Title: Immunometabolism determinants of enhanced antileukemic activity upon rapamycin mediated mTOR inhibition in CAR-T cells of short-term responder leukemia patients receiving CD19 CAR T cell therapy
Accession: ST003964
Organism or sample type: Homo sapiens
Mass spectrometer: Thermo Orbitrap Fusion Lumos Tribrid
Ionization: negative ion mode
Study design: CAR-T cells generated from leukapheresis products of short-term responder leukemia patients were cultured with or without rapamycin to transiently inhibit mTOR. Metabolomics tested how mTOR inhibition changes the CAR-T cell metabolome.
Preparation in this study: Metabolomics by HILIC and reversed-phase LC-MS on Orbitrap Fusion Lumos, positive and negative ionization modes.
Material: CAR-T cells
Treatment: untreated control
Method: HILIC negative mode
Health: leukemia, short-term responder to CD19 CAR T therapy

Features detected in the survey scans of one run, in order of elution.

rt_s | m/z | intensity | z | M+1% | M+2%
648 | 101.0244 | 1.2e5 | - | - | -
648 | 209.0043 | 1.1e5 | - | - | -
648 | 173.9575 | 9.7e4 | 1 | 13 | -
648 | 129.0194 | 8.4e4 | - | - | -
648 | 141.0043 | 6.4e4 | - | - | -
648 | 280.9974 | 5.2e4 | - | - | -
648 | 129.9758 | 4.1e4 | - | - | -
648 | 119.0351 | 5.1e5 | - | - | -
648 | 469.0294 | 4.6e5 | - | - | -
648 | 143.9913 | 4.1e5 | - | - | -
648 | 291.0075 | 2.2e5 | - | - | -
648 | 373.0106 | 1.8e5 | 1 | 13 | -
648 | 254.9611 | 1.7e5 | - | - | -
648 | 194.9886 | 1.4e5 | - | - | -
648 | 455.0138 | 1.0e5 | - | - | -
648 | 633.0363 | 1.0e5 | 1 | 19 | -
648 | 174.9543 | 8.4e4 | - | - | -
648 | 314.9280 | 7.9e4 | - | - | -
648 | 358.9462 | 7.6e4 | - | - | -
648 | 537.0170 | 7.1e4 | - | - | -
648 | 197.9632 | 6.3e4 | - | - | -
648 | 119.9470 | 5.0e4 | - | - | -
648 | 278.9976 | 4.6e4 | - | - | -
648 | 522.9525 | 4.4e4 | - | - | -
648 | 552.0364 | 4.3e4 | - | - | -
649 | 232.9247 | 4.2e5 | - | - | -
649 | 256.9610 | 1.8e5 | - | - | -
649 | 98.9720 | 1.3e5 | - | - | -
649 | 440.9495 | 7.5e4 | - | - | -
649 | 157.9708 | 6.7e4 | - | - | -
649 | 292.8916 | 6.4e4 | - | - | -
649 | 154.9961 | 6.0e4 | - | - | -
649 | 233.9242 | 5.7e4 | - | - | -
649 | 310.9021 | 5.2e4 | - | - | -
649 | 292.9458 | 4.9e4 | - | - | -
649 | 234.9214 | 4.6e4 | - | - | -
649 | 299.0062 | 4.5e4 | - | - | -
649 | 257.0155 | 4.3e4 | - | - | -
649 | 334.9386 | 4.2e4 | - | - | -
649 | 96.9763 | 2.0e5 | - | - | -
649 | 222.0554 | 1.6e5 | - | - | -
649 | 156.9975 | 1.2e5 | - | - | -
650 | 120.0382 | 3.2e5 | - | - | -
650 | 419.0621 | 2.9e5 | - | - | -
650 | 421.0714 | 1.9e5 | - | - | -
650 | 501.0652 | 1.5e5 | - | - | -
650 | 503.0745 | 1.0e5 | - | - | -
650 | 391.0451 | 8.6e4 | - | - | -
650 | 102.0197 | 4.1e4 | - | - | -
650 | 203.0475 | 4.2e5 | - | - | -
650 | 309.0421 | 1.8e5 | - | - | -
650 | 287.0600 | 1.5e5 | - | - | -
650 | 505.0844 | 9.3e4 | - | - | -
650 | 533.1012 | 8.9e4 | 1 | 32 | -
650 | 295.0095 | 5.4e4 | - | - | -
651 | 535.1108 | 2.7e5 | - | - | -
651 | 483.1022 | 1.5e5 | - | - | -
651 | 257.0192 | 9.1e4 | - | - | -
651 | 679.1452 | 5.7e4 | - | - | -
651 | 316.0825 | 5.5e4 | - | - | -
651 | 217.0267 | 4.6e4 | - | - | -
651 | 513.1285 | 4.3e5 | - | - | -
651 | 290.0037 | 3.3e5 | - | - | -
651 | 76.0484 | 1.1e5 | - | - | -
651 | 709.1717 | 9.8e4 | - | - | -
651 | 264.0719 | 7.9e4 | - | - | -
651 | 687.1898 | 5.3e4 | - | - | -
651 | 512.1250 | 4.4e4 | - | - | -
652 | 294.1004 | 1.1e5 | - | - | -
652 | 118.0257 | 8.7e4 | - | - | -
652 | 731.1531 | 8.1e4 | - | - | -
652 | 175.0570 | 6.4e4 | - | - | -
652 | 150.8155 | 5.0e4 | - | - | -
653 | 233.0738 | 4.8e5 | - | - | -
653 | 368.0913 | 3.8e5 | - | - | -
653 | 346.1095 | 3.5e5 | - | - | -
653 | 172.0494 | 3.3e5 | - | - | -
653 | 324.1275 | 2.6e5 | - | - | -
653 | 105.0743 | 2.1e5 | - | - | -
653 | 87.0637 | 1.7e5 | - | - | -
653 | 542.1520 | 1.2e5 | - | - | -
653 | 261.0530 | 1.2e5 | - | - | -
653 | 229.0481 | 1.1e5 | - | - | -
653 | 149.0643 | 1.0e5 | - | - | -
653 | 209.0293 | 9.7e4 | - | - | -
653 | 564.1339 | 8.9e4 | - | - | -
653 | 258.0303 | 7.8e4 | - | - | -
653 | 189.0266 | 7.3e4 | - | - | -
653 | 363.0871 | 7.0e4 | - | - | -
653 | 371.0990 | 6.7e4 | - | - | -
653 | 271.0297 | 5.5e4 | - | - | -
653 | 419.6667 | 5.2e4 | - | - | -
653 | 85.0480 | 4.8e4 | - | - | -
653 | 427.0539 | 4.2e4 | - | - | -
653 | 153.0856 | 4.1e4 | - | - | -
653 | 236.0485 | 4.7e5 | - | - | -
653 | 116.9286 | 2.7e5 | - | - | -
653 | 739.1979 | 1.8e5 | - | - | -
653 | 291.0794 | 1.7e5 | - | - | -
653 | 287.0456 | 1.6e5 | - | - | -
653 | 250.9959 | 1.3e5 | - | - | -
653 | 385.0687 | 1.3e5 | - | - | -
653 | 133.0602 | 1.1e5 | - | - | -
653 | 99.0088 | 1.1e5 | - | - | -
653 | 761.1801 | 1.0e5 | - | - | -
653 | 121.0552 | 9.1e4 | - | - | -
653 | 717.2158 | 7.8e4 | - | - | -
653 | 201.9969 | 6.8e4 | - | - | -
653 | 247.0530 | 6.8e4 | - | - | -
653 | 402.0332 | 6.2e4 | - | - | -
653 | 313.0612 | 4.8e4 | - | - | -
653 | 265.0642 | 4.5e4 | - | - | -
653 | 231.0114 | 4.2e4 | - | - | -
654 | 451.0981 | 2.0e5 | - | - | -
654 | 194.9058 | 1.2e5 | - | - | -
654 | 254.0524 | 7.4e4 | - | - | -
654 | 629.1761 | 1.4e5 | - | - | -
654 | 607.1943 | 1.3e5 | - | - | -
654 | 387.0262 | 1.2e5 | - | - | -
654 | 208.9347 | 9.8e4 | - | - | -
654 | 196.9942 | 6.8e4 | - | - | -
654 | 264.0660 | 6.7e4 | - | - | -
655 | 381.1252 | 2.9e5 | - | - | -
655 | 172.9579 | 2.9e5 | - | - | -
655 | 87.0088 | 2.1e5 | - | - | -
655 | 515.1369 | 2.0e5 | - | - | -
655 | 232.9250 | 1.5e5 | - | - | -
655 | 295.0502 | 1.3e5 | - | - | -
655 | 297.0474 | 7.1e4 | - | - | -
655 | 235.9539 | 6.4e4 | - | - | -
655 | 154.9474 | 5.7e4 | - | - | -
655 | 410.1483 | 5.7e4 | - | - | -
655 | 403.1070 | 5.0e4 | - | - | -
655 | 483.1007 | 1.9e5 | - | - | -
655 | 693.2142 | 8.5e4 | - | - | -
655 | 377.1000 | 7.2e4 | - | - | -
655 | 403.1395 | 6.1e4 | - | - | -
655 | 114.9205 | 5.8e4 | - | - | -
656 | 99.0088 | 1.6e5 | - | - | -
656 | 671.2331 | 1.0e5 | - | - | -
656 | 232.9754 | 6.5e4 | - | - | -
656 | 139.8971 | 5.7e4 | - | - | -
657 | 757.2534 | 2.3e5 | - | - | -
657 | 79.9553 | 1.3e5 | - | - | -
657 | 500.1720 | 1.3e5 | - | - | -
657 | 132.8679 | 1.1e5 | - | - | -
657 | 241.0635 | 1.1e5 | - | - | -
657 | 99.0452 | 8.7e4 | - | - | -
657 | 335.0677 | 7.3e4 | - | - | -
657 | 237.5936 | 6.8e4 | - | - | -
657 | 86.0514 | 4.3e5 | - | - | -
657 | 735.2716 | 2.2e5 | 1 | 30 | 16
657 | 102.0277 | 1.8e5 | - | - | -
657 | 285.9997 | 1.7e5 | - | - | -
657 | 406.0509 | 1.5e5 | - | - | -
657 | 233.2166 | 1.1e5 | - | - | -
657 | 236.5903 | 1.0e5 | - | - | -
657 | 235.0226 | 9.9e4 | - | - | -
657 | 127.0765 | 9.6e4 | - | - | -
657 | 513.1463 | 7.5e4 | - | - | -
657 | 136.0068 | 7.5e4 | - | - | -
657 | 236.1059 | 7.2e4 | - | - | -
657 | 240.0832 | 5.7e4 | - | - | -
657 | 193.0655 | 5.6e4 | - | - | -
657 | 111.0088 | 5.3e4 | - | - | -
657 | 212.0797 | 5.0e4 | - | - | -
657 | 114.9362 | 4.8e4 | - | - | -
657 | 213.1493 | 4.6e4 | - | - | -
657 | 93.9726 | 4.2e4 | - | - | -
658 | 195.0449 | 3.2e5 | - | - | -
658 | 131.0350 | 2.5e5 | - | - | -
658 | 115.0401 | 1.9e5 | - | - | -
658 | 101.0245 | 1.7e5 | - | - | -
658 | 233.1547 | 1.1e5 | - | - | -
658 | 245.9836 | 1.1e5 | - | - | -
658 | 243.0095 | 9.5e4 | - | - | -
658 | 337.0166 | 5.5e4 | - | - | -
658 | 713.2885 | 5.5e4 | - | - | -
658 | 207.0805 | 5.4e4 | - | - | -
658 | 133.0143 | 5.3e4 | - | - | -
658 | 106.9807 | 4.4e4 | - | - | -
658 | 421.0880 | 4.4e4 | - | - | -
658 | 375.1263 | 4.1e5 | 1 | 13 | 13
658 | 171.0663 | 2.5e5 | - | - | -
658 | 121.0297 | 1.8e5 | - | - | -
658 | 466.0719 | 1.7e5 | - | - | -
658 | 267.0654 | 1.7e5 | - | - | -
658 | 235.0764 | 1.2e5 | - | - | -
658 | 103.0038 | 6.9e4 | - | - | -
658 | 166.9937 | 4.6e4 | - | - | -
658 | 417.3223 | 4.4e4 | - | - | -
658 | 157.0505 | 4.2e4 | - | - | -
659 | 122.9758 | 4.7e5 | - | - | -
659 | 75.0088 | 2.9e5 | - | - | -
659 | 158.9391 | 2.1e5 | - | - | -
659 | 449.1749 | 1.8e5 | - | - | -
659 | 333.0794 | 1.1e5 | - | - | -
659 | 335.0759 | 8.5e4 | - | - | -
659 | 159.0663 | 7.9e4 | - | - | -
659 | 305.0788 | 7.4e4 | - | - | -
